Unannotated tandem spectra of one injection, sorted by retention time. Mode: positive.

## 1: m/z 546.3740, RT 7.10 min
543.8986=100.0
546.3777=90.1
543.3986=67.5
534.8840=47.9
544.3996=47.0
535.3857=39.3
133.0849=22.5
537.3622=20.1
535.8847=19.0
177.1121=11.3
538.3576=10.3
537.8649=9.9
377.2159=8.8
536.3904=8.3
221.1389=7.2
102.0678=6.8
337.1036=6.6
443.2957=6.6
439.2533=6.5
119.0857=6.0
428.2624=5.5
421.2433=5.4
187.1434=4.9
222.1403=4.8
327.7603=4.7
333.1959=4.6
372.3019=4.6
438.2753=4.4

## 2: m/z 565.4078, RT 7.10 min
565.4075=100.0
535.3873=27.7
556.9010=26.4
534.8835=23.1
365.1518=16.8
559.3820=13.5
559.8773=13.2
133.0871=12.9
557.4053=10.6
255.1902=9.9
545.7609=9.6
563.3286=9.6
254.1337=9.2
265.1565=8.9
557.9039=8.9
184.0653=8.6
394.3071=8.6
546.3091=8.6
561.3792=8.6
157.0848=7.9
409.3349=7.9
526.3323=7.9
534.8318=7.9
177.1060=7.6
527.3969=7.6
535.8898=7.6
560.0657=7.6
221.1368=7.3

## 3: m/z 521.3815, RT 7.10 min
521.3840=100.0
512.8712=56.4
513.3741=30.9
133.0853=16.7
515.3494=15.6
414.7632=8.1
513.8713=7.8
515.8496=5.8
102.0682=4.9
514.3730=4.5
333.1901=4.2
124.0807=4.0
177.1113=3.9
254.1401=3.5
243.1556=3.3
415.2616=3.3
502.3779=2.9
516.3565=2.9
468.8367=2.8
221.1346=2.4
406.2510=2.4
464.2462=2.3

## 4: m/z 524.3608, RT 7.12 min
524.3627=100.0
521.8850=95.5
521.3846=90.1
513.3718=52.5
512.8719=50.0
522.3839=47.8
515.3494=37.9
515.8504=24.0
513.8712=21.8
133.0849=11.5
177.1116=8.3
415.2622=7.2
417.2451=6.6
285.2786=6.5
516.3545=6.5
117.0901=6.2
333.1859=6.2
232.1300=5.8
521.2150=5.7
329.3016=5.5
330.2384=5.5
414.7571=5.5
221.1375=5.2
516.8516=5.2
406.2443=5.1
509.3915=5.1
514.3723=5.0
210.1171=4.8

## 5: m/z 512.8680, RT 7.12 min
512.8708=100.0
341.3041=41.4
342.3084=28.4
177.0901=27.6
504.3573=22.8
414.7582=22.5
406.2495=21.7
285.2760=20.3
327.7628=18.6
495.3069=18.0
477.2922=16.6
133.0860=15.8
511.3419=15.8
406.7514=15.2
199.1236=14.1
495.3820=14.1
457.3325=13.5
417.2401=12.7
177.1140=11.5
493.3713=11.3
510.2988=11.3
510.4040=10.7
498.3864=10.4
155.0176=10.1
203.1782=10.1
502.3218=9.9
496.3082=9.6
276.1523=9.0

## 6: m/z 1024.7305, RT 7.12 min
1024.7386=100.0
1007.7147=10.4
133.0860=9.2
333.2030=7.6
453.3235=7.6
1022.6068=6.9
507.2961=6.5
642.3625=6.2
654.8282=6.2
495.4326=6.0
117.0744=5.8
295.1069=5.8
301.1865=5.8
416.2461=5.8
559.2849=5.8
222.9559=5.5
235.0433=5.5
325.2706=5.5
411.1832=5.5
561.4027=5.5
641.3904=5.5
111.1181=5.3
161.0944=5.3
177.1165=5.3
218.1111=5.3
226.2483=5.3
235.0128=5.3
351.2116=5.3

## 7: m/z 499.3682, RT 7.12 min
499.3725=100.0
490.8576=54.2
491.3574=46.8
493.3332=29.1
493.8372=14.3
133.0847=11.7
491.8577=10.4
392.7466=6.5
393.2542=5.9
221.1378=4.7
285.2802=4.6
395.2299=4.6
384.2322=4.4
494.3374=4.4
497.3526=3.9
177.1123=3.7
265.1620=3.7
395.7250=3.6
232.1293=3.5
308.2224=3.3
124.0806=3.2
468.8439=3.1
102.0682=3.1
254.1378=3.0
305.7459=3.0
330.2358=2.9
384.7346=2.9
441.3439=2.8

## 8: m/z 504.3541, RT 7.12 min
501.8491=100.0
502.3503=88.1
493.3362=57.7
493.8362=33.5
502.8507=28.6
494.3380=12.3
177.1106=10.2
133.0859=9.5
421.1871=8.3
221.1363=7.9
501.3713=7.8
395.2235=7.6
406.2456=7.4
333.1904=6.5
377.2138=5.8
329.3036=5.7
276.1556=5.6
285.2743=5.6
199.1253=5.4
439.2038=5.4
501.3160=5.1
188.1038=4.7
406.7433=4.7
498.3418=4.7
271.1926=4.6
289.1591=4.4
395.7305=4.1

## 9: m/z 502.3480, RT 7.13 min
499.3707=100.0
502.3487=97.7
499.8702=87.2
490.8567=82.2
491.3603=72.2
493.3352=65.3
500.3750=39.1
491.8615=35.4
493.8363=31.5
133.0844=29.3
492.3599=14.1
177.1111=13.1
494.3404=11.7
392.7454=10.8
393.2491=10.0
395.2254=9.5
221.1364=9.4
384.2328=7.8
298.1601=6.4
166.0901=5.4
481.2635=5.2
384.7375=5.0
232.1272=4.9
421.2309=4.8
406.7433=4.7
155.0989=4.6
333.1860=4.6

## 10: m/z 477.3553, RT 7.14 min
468.8432=100.0
477.3569=80.8
469.3462=57.2
471.3223=39.0
471.8258=21.6
469.8439=16.3
370.7354=10.9
133.0851=9.8
460.3270=5.8
285.2782=4.9
102.0649=4.4
371.2384=4.0
197.2266=3.7
373.2108=3.7
117.0914=3.4
472.3259=3.4
232.1292=3.3
177.1112=3.2
362.7192=2.9
124.0807=2.8
144.0764=2.8
199.1240=2.8
460.8270=2.7
475.3298=2.7
308.2226=2.6
329.3021=2.6
317.7039=2.5
374.2170=2.5

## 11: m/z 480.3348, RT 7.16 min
480.3365=100.0
469.3449=99.1
468.8448=93.5
471.3238=86.2
477.3572=68.5
477.8627=57.9
471.8225=48.5
478.3573=31.1
469.8454=26.8
362.2236=14.6
370.7294=11.7
133.0850=10.6
373.2153=10.6
472.3226=10.6
362.7217=10.3
470.3458=10.2
243.1517=10.0
252.1629=9.7
305.7484=8.9
285.2770=8.6
377.2155=8.0
117.0904=7.8
276.1561=7.8
445.3289=7.7
449.3783=7.4
289.1589=6.5
449.8254=6.5
141.1132=6.3

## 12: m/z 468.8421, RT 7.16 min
468.8439=100.0
362.2195=65.3
467.3325=37.2
460.3346=33.9
371.2274=26.8
329.3022=26.0
467.2812=22.2
458.3094=21.8
221.1367=20.5
370.7365=20.5
363.2240=18.4
285.2837=18.0
177.1109=17.6
466.7800=17.2
286.2786=16.7
362.7278=16.7
327.7563=15.9
199.1221=15.5
254.1390=15.1
308.2580=15.1
289.2685=14.2
465.8045=13.8
133.0894=13.4
377.2127=13.4
461.8237=13.4
431.3462=13.0
144.0819=12.5
451.3416=12.1

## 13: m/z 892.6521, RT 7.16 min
892.6569=100.0
875.6300=5.7
876.6374=3.6
133.0866=1.5
177.1158=1.3
175.0949=1.2
221.1386=1.1
117.0896=1.0
285.2757=1.0
165.0881=0.9
265.1638=0.8
889.6149=0.8
888.9141=0.8
131.0689=0.8
309.1941=0.8
329.3016=0.8
353.2151=0.7
267.2031=0.7
889.5124=0.6
877.6263=0.6
744.5567=0.6
829.7907=0.6
169.0980=0.6
427.2450=0.6
446.2944=0.6
698.7490=0.6
107.0896=0.5
291.2024=0.5

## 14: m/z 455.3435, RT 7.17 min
446.8308=100.0
449.3083=72.7
447.3329=68.0
455.3458=60.2
449.8103=30.1
447.8308=15.7
325.2869=13.3
133.0855=13.0
340.2086=12.7
438.3180=10.4
450.3110=8.5
348.7177=7.9
254.1400=7.1
232.1288=6.9
351.7022=6.5
134.0865=6.1
177.1111=6.1
437.3338=6.0
448.3326=5.9
351.1996=5.7
210.1180=5.4
245.2251=4.8
435.3657=4.4
438.8232=4.4
95.0836=4.0
166.0909=4.0
377.2162=4.0
349.7675=3.8

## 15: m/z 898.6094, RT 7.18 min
898.6135=100.0
894.6583=23.1
895.6674=19.8
135.1193=7.9
893.6528=5.9
581.3182=5.5
896.6812=5.5
370.2981=5.4
862.4929=5.4
831.3950=5.2
109.0655=5.0
313.2834=5.0
479.3380=5.0
140.1171=4.8
301.1035=4.8
314.1441=4.8
508.2545=4.8
768.3364=4.8
347.2249=4.6
601.3618=4.6
655.9832=4.6
253.1204=4.4
630.2810=4.4
154.0101=4.3
351.2748=4.3
368.1397=4.3
859.2029=4.3
895.4106=4.3

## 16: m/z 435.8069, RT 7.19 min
427.2948=100.0
424.8170=82.1
435.8068=62.7
425.3178=46.4
427.7982=39.3
428.2947=28.4
329.1857=24.4
133.0846=21.1
417.3357=16.9
433.3313=16.7
318.1954=15.1
425.8186=15.1
210.1185=12.8
254.1392=11.3
326.7057=10.9
265.1617=10.3
276.1549=9.8
233.0656=9.1
418.3375=9.1
329.6864=9.0
232.1297=8.0
371.3387=7.6
340.2081=7.3
416.8032=7.1
330.1953=7.0
399.3220=6.6
421.2485=6.6
433.8321=6.6

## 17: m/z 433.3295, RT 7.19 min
427.2964=100.0
424.8193=69.7
425.3203=29.4
433.3292=27.8
428.2999=13.4
416.3043=12.2
416.8090=11.5
427.7994=10.8
318.1955=10.1
329.1850=9.4
326.7120=8.7
413.7713=7.2
417.3290=7.2
425.8238=7.2
318.6976=7.1
329.6829=6.9
305.7476=6.6
329.3046=6.4
133.0860=6.0
197.2270=5.4
254.1389=5.0
418.3741=4.8
283.2442=4.7
356.6949=4.7
403.2995=4.7
405.2823=4.6
233.0654=4.4
399.3130=4.3

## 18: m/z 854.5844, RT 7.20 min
854.5899=100.0
850.6351=11.5
851.6390=10.1
852.6486=6.3
852.5609=2.7
299.0579=2.7
561.2706=2.6
834.6088=2.6
193.1209=2.4
150.1171=2.3
210.1386=2.3
245.1283=2.3
295.1820=2.3
116.0783=2.0
175.1139=2.0
181.0942=2.0
407.2498=2.0
289.1062=2.0
291.1991=2.0
377.3093=2.0
402.8006=2.0
691.7822=2.0
703.5028=2.0
108.0898=1.9
191.0983=1.9
447.2820=1.9
851.5529=1.9
115.0610=1.8

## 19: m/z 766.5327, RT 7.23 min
766.5370=100.0
762.5871=17.7
763.5871=11.3
745.5582=3.8
449.3001=3.1
746.5621=2.9
764.5898=2.9
133.0841=1.9
330.3240=1.8
764.6377=1.7
98.9905=1.6
239.0868=1.4
763.5032=1.4
467.3400=1.3

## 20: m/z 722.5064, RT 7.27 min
722.5103=100.0
719.5570=16.7
719.4332=15.8
337.1081=9.6
718.5601=9.4
720.4398=8.6
507.3539=7.4
130.9983=7.1
634.7809=6.9
709.4481=6.9
312.2336=6.7
411.3496=6.7
424.1028=6.7
133.0853=6.4
139.1153=6.4
262.1219=6.4
431.4219=6.4
467.3736=6.4
160.0840=6.2
195.1401=6.2
254.1810=6.2
293.1802=6.2
298.7311=6.2
349.1317=6.2
371.1708=6.2
441.2684=6.2
469.2496=6.2
507.2688=6.2

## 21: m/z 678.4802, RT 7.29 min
678.4828=100.0
365.1348=90.7
337.1020=60.2
366.1399=26.1
674.5293=11.0
338.1089=9.4
367.1425=8.1
313.2731=7.4
658.5008=7.3
545.4072=6.1
675.5249=5.3
605.4391=4.3
367.1856=4.0
659.4924=4.0
230.1483=3.7
229.1473=3.6
314.2743=3.5
485.3752=3.5
535.2357=3.5
643.4496=3.5
217.1693=3.4
311.2856=3.4
410.8643=3.4
175.1328=3.3
467.3685=3.3
468.3763=3.2
144.1104=2.9
219.1190=2.9

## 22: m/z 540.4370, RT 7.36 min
523.4210=100.0
540.4450=59.0
327.1996=28.3
524.4241=23.8
221.1398=14.0
133.0840=12.6
285.2769=12.0
329.3070=10.4
177.1124=10.0
537.3330=9.8
367.3172=9.4
479.3970=9.1
373.3382=7.9
525.4173=7.9
480.3986=6.9
368.3326=6.7
503.3049=6.5
508.5280=6.1
127.1160=5.9
383.2409=5.9
507.5108=5.5
123.0824=5.3
146.1031=5.3
151.0783=5.1
151.1467=5.1
281.0567=5.1
507.2958=5.1
145.1195=4.9

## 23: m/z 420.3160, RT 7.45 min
171.1377=100.0
172.1396=23.8
405.3503=14.3
271.2612=11.4
418.3295=10.1
377.3247=9.1
333.2065=8.8
163.1118=8.5
187.1040=8.1
195.1208=8.1
402.2780=8.1
420.3103=8.1
355.3443=7.8
143.9913=7.5
161.0994=7.5
163.0749=7.5
177.0820=7.5
191.0983=7.5
310.3150=7.5
340.2932=7.5
417.3134=7.5
418.1996=7.5
227.1912=7.2
233.1511=7.2
308.1719=7.2
403.3365=7.2
113.0968=6.8
135.0939=6.8

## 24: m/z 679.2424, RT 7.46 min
365.1352=100.0
337.1017=64.6
366.1378=31.4
338.1066=7.0
457.3495=6.6
458.3873=4.8
677.4428=4.3
458.3419=3.6
304.1852=3.4
420.1653=3.4
245.1532=3.3
296.2315=3.3
466.3473=3.3
367.1436=3.1
283.2408=3.0
367.2286=3.0
545.3845=3.0
350.2397=2.9
486.3278=2.9
98.0571=2.8
105.0708=2.8
215.1759=2.8
281.1301=2.8
375.1998=2.8
498.3717=2.8
621.4725=2.8
105.0319=2.7
163.1448=2.7

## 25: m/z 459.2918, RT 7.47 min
199.0227=100.0
217.0334=79.9
457.3509=56.7
273.0971=53.7
329.1576=37.8
153.0168=29.0
385.2193=20.5
331.1666=17.8
340.2126=17.8
256.0899=15.8
415.3253=15.8
177.1677=15.4
200.0301=14.7
201.0291=14.7
171.0279=13.9
274.0981=13.5
255.0854=13.1
459.2921=13.1
109.0269=12.7
131.0871=12.0
373.7033=11.2
423.3244=11.2
103.0487=10.8
119.0857=10.8
165.1239=10.8
301.2849=10.8
105.0706=10.4
162.9341=10.0

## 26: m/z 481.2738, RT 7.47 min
481.2776=100.0
466.3863=12.0
479.3228=7.4
363.2165=7.0
465.3842=7.0
133.0867=6.8
199.1235=6.5
305.2125=6.1
462.2434=5.9
183.1359=5.4
221.1498=5.4
94.0713=5.2
128.0412=5.2
142.1175=5.2
366.2845=5.2
201.0245=5.0
209.1384=5.0
353.2179=5.0
399.2294=5.0
421.4011=5.0
425.3650=5.0
427.3191=5.0
445.2954=5.0
109.0613=4.7
157.0972=4.7
184.1219=4.7
297.2385=4.7
331.1718=4.7

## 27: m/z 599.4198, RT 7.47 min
599.4268=100.0
309.2765=38.0
365.1278=29.8
310.2813=29.4
517.3397=29.0
597.2941=28.3
133.0878=19.0
518.3456=16.8
590.9232=14.0
181.1218=13.6
141.1134=13.3
425.3445=11.8
597.6292=11.1
109.1029=10.0
491.0393=10.0
279.1602=9.7
483.3567=9.7
592.0957=9.7
597.4383=9.7
291.2670=9.3
303.1320=9.3
110.1040=9.0
180.0336=9.0
184.0761=9.0
207.0992=9.0
117.0894=8.6
207.0505=8.6
289.1447=8.6

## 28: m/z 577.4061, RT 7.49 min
496.4188=100.0
501.3739=84.7
577.4105=74.8
497.4232=37.5
309.2774=33.0
479.3926=19.1
133.0839=15.7
310.2817=9.2
337.1021=8.8
568.8931=8.5
338.1047=8.2
365.1332=8.2
569.3957=7.2
366.1440=5.8
261.1080=5.7
177.1120=5.2
295.1820=4.7
111.1150=4.4
134.0892=4.3
247.2401=4.3
283.1791=4.3
161.1272=4.2
498.4247=4.0
569.8882=3.9
571.8683=3.9
124.9866=3.7
311.2829=3.6
571.3798=3.5

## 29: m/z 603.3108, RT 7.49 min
603.3140=100.0
365.1344=15.1
483.3624=11.5
524.4448=10.4
523.4208=9.1
309.2834=8.8
523.3645=6.1
201.1288=5.8
366.1496=5.8
384.3315=5.6
499.3601=5.2
119.0862=5.0
345.1757=5.0
371.2514=4.8
428.3665=4.8
195.0625=4.7
601.3990=4.7
135.1124=4.5
261.1109=4.5
279.2200=4.5
309.1819=4.5
142.9372=4.3
189.1082=4.3
193.0500=4.3
240.0747=4.3
291.1482=4.3
317.1607=4.3
329.3131=4.3

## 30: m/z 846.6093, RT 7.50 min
846.6157=100.0
283.2605=95.9
284.2622=20.9
125.0955=18.7
829.5991=18.7
843.5833=17.9
365.1340=16.4
844.5973=13.8
589.4784=13.1
193.1209=12.3
467.2666=12.3
335.1837=10.8
332.2890=10.4
203.1725=10.1
507.3093=10.1
139.1117=9.7
805.4772=9.3
807.0240=9.3
283.9975=9.0
403.3155=9.0
694.3939=9.0
756.3503=9.0
195.1375=8.6
199.1347=8.6
248.2415=8.6
277.2170=8.6
431.3148=8.6
501.4068=8.6

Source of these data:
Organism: Homo sapiens
Acquired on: maXis
Study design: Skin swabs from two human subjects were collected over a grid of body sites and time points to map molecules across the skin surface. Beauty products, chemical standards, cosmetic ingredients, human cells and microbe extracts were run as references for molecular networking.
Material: skin swab
Project: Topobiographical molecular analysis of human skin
